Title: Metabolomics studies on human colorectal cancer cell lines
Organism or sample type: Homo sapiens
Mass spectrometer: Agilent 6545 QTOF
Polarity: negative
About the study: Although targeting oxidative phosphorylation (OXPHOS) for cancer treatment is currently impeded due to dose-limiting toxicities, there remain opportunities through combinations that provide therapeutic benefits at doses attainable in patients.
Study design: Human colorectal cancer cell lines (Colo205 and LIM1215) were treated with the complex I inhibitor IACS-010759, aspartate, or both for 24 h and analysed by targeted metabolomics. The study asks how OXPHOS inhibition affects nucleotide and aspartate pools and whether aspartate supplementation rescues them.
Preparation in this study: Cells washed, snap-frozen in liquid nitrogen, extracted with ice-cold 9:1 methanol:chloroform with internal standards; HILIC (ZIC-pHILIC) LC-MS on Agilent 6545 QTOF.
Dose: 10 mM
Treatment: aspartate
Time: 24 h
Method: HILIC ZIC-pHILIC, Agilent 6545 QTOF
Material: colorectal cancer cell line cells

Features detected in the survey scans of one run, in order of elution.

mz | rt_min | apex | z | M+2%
494.993 | 8.08 | 4.3e3 | - | -
84.021 | 8.09 | 2.9e3 | - | -
603.986 | 8.10 | 2.7e3 | - | -
434.122 | 8.10 | 2.6e3 | - | -
444.996 | 8.15 | 4.0e3 | - | -
220.936 | 8.15 | 2.4e3 | - | -
562.900 | 8.18 | 4.4e3 | - | -
172.974 | 8.18 | 2.6e3 | - | -
394.998 | 8.20 | 4.9e3 | - | -
339.220 | 8.21 | 2.6e3 | - | -
258.940 | 8.24 | 2.9e3 | - | -
418.099 | 8.25 | 6.0e3 | - | -
471.966 | 8.25 | 3.5e3 | - | -
251.030 | 8.26 | 3.1e3 | - | -
295.002 | 8.32 | 3.0e3 | - | -
250.977 | 8.35 | 3.1e3 | - | -
189.036 | 8.36 | 3.3e3 | - | -
339.220 | 8.36 | 2.7e3 | - | -
347.103 | 8.38 | 3.1e3 | - | -
141.924 | 8.40 | 2.6e3 | - | -
352.097 | 8.43 | 8.4e3 | - | -
560.899 | 8.45 | 1.0e4 | - | -
245.918 | 8.45 | 2.5e3 | - | -
444.995 | 8.46 | 3.9e3 | - | -
235.025 | 8.47 | 2.4e3 | - | -
326.051 | 8.49 | 2.9e3 | - | -
250.979 | 8.49 | 2.5e3 | - | -
247.454 | 8.50 | 3.9e3 | - | -
277.017 | 8.50 | 2.7e3 | - | -
188.054 | 8.52 | 3.1e3 | - | -
400.077 | 8.54 | 2.6e3 | - | -
416.111 | 8.55 | 5.7e3 | - | -
297.153 | 8.55 | 4.9e3 | - | -
189.033 | 8.56 | 4.3e3 | - | -
344.041 | 8.58 | 5.4e3 | - | -
339.221 | 8.59 | 3.1e3 | - | -
560.899 | 8.60 | 9.3e3 | - | -
394.998 | 8.60 | 5.3e3 | - | -
344.046 | 8.64 | 5.2e3 | - | -
120.053 | 8.70 | 6.1e3 | - | -
297.172 | 8.71 | 2.5e3 | - | -
634.073 | 8.72 | 2.4e3 | - | -
380.998 | 8.72 | 2.4e3 | - | -
187.077 | 8.73 | 8.3e3 | - | -
444.996 | 8.73 | 4.2e3 | - | -
188.059 | 8.73 | 2.8e3 | - | -
250.981 | 8.74 | 2.7e3 | - | -
200.002 | 8.76 | 4.3e3 | - | -
344.061 | 8.77 | 2.9e3 | - | -
471.966 | 8.78 | 3.8e3 | - | -
191.017 | 8.78 | 2.5e3 | - | -
389.080 | 8.80 | 3.3e3 | - | -
326.051 | 8.80 | 2.5e3 | - | -
138.019 | 8.81 | 3.2e3 | - | -
400.078 | 8.81 | 3.1e3 | - | -
394.998 | 8.85 | 5.2e3 | - | -
434.099 | 8.87 | 6.2e3 | - | -
494.992 | 8.87 | 4.2e3 | - | -
418.099 | 8.88 | 6.4e3 | - | -
436.109 | 8.88 | 4.4e3 | - | -
342.047 | 8.89 | 2.4e3 | - | -
436.087 | 8.90 | 7.6e3 | - | -
169.098 | 8.90 | 2.4e3 | - | -
252.034 | 8.91 | 9.2e3 | - | -
293.197 | 8.92 | 2.7e3 | - | -
599.155 | 8.94 | 3.0e3 | - | -
265.148 | 8.95 | 2.8e3 | - | -
172.974 | 8.95 | 2.6e3 | - | -
560.900 | 8.97 | 9.2e3 | - | -
373.082 | 8.97 | 4.6e3 | - | -
434.124 | 8.97 | 2.6e3 | - | -
344.060 | 9.00 | 3.5e3 | - | -
267.160 | 9.00 | 2.6e3 | - | -
494.993 | 9.02 | 3.9e3 | - | -
266.088 | 9.02 | 2.9e3 | - | -
326.187 | 9.02 | 2.7e3 | - | -
250.976 | 9.02 | 2.6e3 | - | -
331.001 | 9.03 | 3.1e3 | - | -
603.987 | 9.03 | 2.9e3 | - | -
594.989 | 9.03 | 2.6e3 | - | -
251.030 | 9.05 | 2.5e3 | - | -
581.958 | 9.05 | 2.3e3 | - | -
370.062 | 9.07 | 2.4e3 | - | -
448.040 | 9.08 | 3.7e3 | - | -
258.940 | 9.08 | 2.8e3 | - | -
172.975 | 9.09 | 2.6e3 | - | -
373.104 | 9.11 | 2.9e3 | - | -
266.089 | 9.12 | 3.6e3 | - | -
250.980 | 9.13 | 2.4e3 | - | -
288.071 | 9.14 | 3.9e3 | - | -
448.065 | 9.14 | 2.5e3 | - | -
344.041 | 9.16 | 5.7e3 | - | -
185.012 | 9.17 | 2.4e3 | - | -
544.992 | 9.18 | 4.1e3 | - | -
603.986 | 9.18 | 3.4e3 | - | -
419.079 | 9.18 | 2.9e3 | - | -
135.050 | 9.22 | 4.0e3 | - | -
233.039 | 9.24 | 4.6e3 | - | -
293.197 | 9.24 | 2.5e3 | - | -
985.000 | 9.26 | 5.8e3 | - | -
353.100 | 9.26 | 2.5e3 | - | -
110.976 | 9.27 | 5.8e3 | - | -
485.200 | 9.29 | 5.7e3 | - | -
562.899 | 9.31 | 4.4e3 | - | -
471.967 | 9.31 | 2.7e3 | - | -
456.235 | 9.33 | 7.0e3 | - | -
434.122 | 9.33 | 2.7e3 | - | -
240.103 | 9.34 | 5.0e3 | - | -
391.093 | 9.34 | 3.2e3 | - | -
96.978 | 9.34 | 3.0e3 | - | -
544.294 | 9.35 | 5.1e3 | - | -
253.018 | 9.35 | 3.3e3 | - | -
530.305 | 9.35 | 2.6e3 | - | -
456.260 | 9.35 | 2.5e3 | - | -
147.085 | 9.35 | 2.4e3 | - | -
616.066 | 9.35 | 2.4e3 | - | -
244.099 | 9.38 | 8.5e3 | 1 | -
120.053 | 9.38 | 6.2e3 | - | -
394.998 | 9.38 | 5.2e3 | - | -
244.118 | 9.38 | 4.6e3 | - | -
324.077 | 9.38 | 3.6e3 | - | -
558.310 | 9.38 | 3.3e3 | - | -
99.045 | 9.38 | 2.6e3 | - | -
226.089 | 9.39 | 4.6e3 | - | -
344.050 | 9.39 | 4.4e3 | - | -
262.067 | 9.39 | 4.0e3 | - | -
247.458 | 9.39 | 3.9e3 | - | -
226.107 | 9.39 | 2.9e3 | - | -
138.019 | 9.40 | 4.0e3 | - | -
399.057 | 9.40 | 3.9e3 | - | -
549.197 | 9.40 | 3.3e3 | - | -
549.174 | 9.41 | 6.2e3 | - | -
346.014 | 9.41 | 4.1e3 | - | -
436.110 | 9.41 | 3.4e3 | - | -
256.059 | 9.41 | 3.2e3 | - | -
544.320 | 9.41 | 2.6e3 | - | -
88.052 | 9.42 | 1.0e4 | - | -
439.243 | 9.42 | 3.3e3 | - | -
243.103 | 9.42 | 2.7e3 | - | -
240.085 | 9.43 | 9.1e3 | 1 | -
530.279 | 9.43 | 5.7e3 | - | -
444.202 | 9.43 | 5.4e3 | - | -
392.091 | 9.43 | 5.2e3 | 1 | -
444.227 | 9.43 | 2.7e3 | - | -
385.072 | 9.44 | 2.5e3 | - | -
467.181 | 9.44 | 2.4e3 | - | -
401.077 | 9.44 | 2.4e3 | - | -
352.097 | 9.45 | 9.5e3 | - | -
571.186 | 9.45 | 6.3e3 | - | -
459.196 | 9.45 | 6.2e3 | - | -
220.126 | 9.45 | 4.9e3 | - | -
401.056 | 9.45 | 3.8e3 | - | -
283.103 | 9.45 | 2.5e3 | - | -
422.036 | 9.45 | 2.5e3 | - | -
86.012 | 9.47 | 1.0e4 | - | -
103.999 | 9.48 | 1.1e4 | - | -
439.219 | 9.48 | 5.8e3 | - | -
303.079 | 9.48 | 2.9e3 | - | -
344.040 | 9.49 | 4.7e3 | - | -
494.992 | 9.49 | 4.4e3 | - | -
60.009 | 9.49 | 4.2e3 | - | -
211.098 | 9.49 | 3.3e3 | - | -
481.177 | 9.49 | 2.7e3 | - | -
594.989 | 9.49 | 2.5e3 | - | -
344.060 | 9.50 | 3.4e3 | - | -
84.021 | 9.50 | 3.2e3 | - | -
548.176 | 9.50 | 2.8e3 | - | -
373.087 | 9.51 | 4.2e3 | - | -
295.002 | 9.51 | 3.0e3 | - | -
321.102 | 9.52 | 6.7e3 | - | -
104.011 | 9.52 | 6.1e3 | - | -
304.065 | 9.52 | 3.2e3 | - | -
233.020 | 9.53 | 8.3e3 | - | -
247.460 | 9.53 | 3.4e3 | - | -
644.987 | 9.53 | 2.4e3 | - | -
164.035 | 9.54 | 3.4e3 | - | -
419.077 | 9.54 | 2.5e3 | - | -
138.000 | 9.56 | 2.7e3 | - | -
203.092 | 9.56 | 2.5e3 | - | -
293.197 | 9.57 | 2.4e3 | - | -
262.086 | 9.58 | 2.4e3 | - | -
392.067 | 9.59 | 9.6e3 | - | -
133.992 | 9.60 | 3.0e3 | - | -
434.123 | 9.60 | 2.7e3 | - | -
418.099 | 9.62 | 6.4e3 | - | -
471.966 | 9.62 | 2.8e3 | - | -
164.019 | 9.65 | 8.2e3 | - | -
329.114 | 9.66 | 2.8e3 | - | -
444.995 | 9.67 | 4.4e3 | - | -
302.084 | 9.67 | 3.2e3 | - | -
339.221 | 9.67 | 2.5e3 | - | -
84.962 | 9.69 | 5.5e3 | - | -
189.034 | 9.69 | 3.7e3 | - | -
594.990 | 9.69 | 2.8e3 | - | -
139.015 | 9.69 | 2.5e3 | - | -
416.111 | 9.70 | 5.3e3 | - | -
84.951 | 9.71 | 1.1e4 | - | -
302.064 | 9.73 | 6.2e3 | - | -
231.004 | 9.74 | 6.0e3 | - | -
251.032 | 9.74 | 2.4e3 | - | -
